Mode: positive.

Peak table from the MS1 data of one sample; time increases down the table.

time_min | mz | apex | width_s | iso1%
16.53 | 637.642 | 2.8e1 | 5 | -
16.53 | 693.463 | 2.6e1 | 6 | -
16.53 | 506.477 | 2.1e1 | 3 | -
16.53 | 508.485 | 2.1e1 | 4 | -
16.53 | 641.577 | 2.0e1 | 12 | -
16.53 | 493.460 | 1.4e1 | 4 | -
16.53 | 452.411 | 1.3e1 | 3 | -
16.54 | 644.611 | 3.3e1 | 4 | -
16.54 | 672.651 | 2.8e1 | 3 | -
16.54 | 613.534 | 2.8e1 | 8 | -
16.54 | 649.650 | 2.5e1 | 8 | -
16.54 | 525.514 | 2.3e1 | 4 | -
16.54 | 341.279 | 2.2e1 | 10 | -
16.54 | 555.566 | 1.9e1 | 4 | -
16.54 | 105.957 | 1.9e1 | 14 | -
16.54 | 528.552 | 1.6e1 | 12 | -
16.55 | 537.516 | 3.0e1 | 17 | -
16.55 | 654.696 | 1.8e1 | 4 | -
16.55 | 543.461 | 1.1e1 | 3 | -
16.56 | 534.499 | 2.9e1 | 8 | -
16.56 | 661.651 | 2.1e1 | 7 | -
16.56 | 327.255 | 1.7e1 | 11 | -
16.56 | 557.600 | 1.0e1 | 4 | -
16.57 | 604.586 | 5.2e1 | 12 | -
16.57 | 650.645 | 4.7e1 | 4 | -
16.57 | 610.637 | 4.3e1 | 6 | -
16.57 | 581.587 | 3.7e1 | 10 | -
16.57 | 612.528 | 3.3e1 | 4 | -
16.57 | 642.596 | 3.1e1 | 4 | -
16.57 | 184.989 | 2.9e1 | 8 | -
16.57 | 547.501 | 2.5e1 | 6 | -
16.57 | 533.481 | 2.4e1 | 5 | -
16.57 | 625.654 | 2.1e1 | 7 | -
16.57 | 513.529 | 1.3e1 | 5 | -
16.57 | 314.244 | 1.1e1 | 7 | -
16.57 | 636.640 | 4.6e1 | 6 | -
16.57 | 652.662 | 3.8e1 | 4 | -
16.57 | 385.302 | 2.8e1 | 4 | -
16.57 | 685.617 | 2.3e1 | 3 | -
16.57 | 598.641 | 1.9e1 | 8 | -
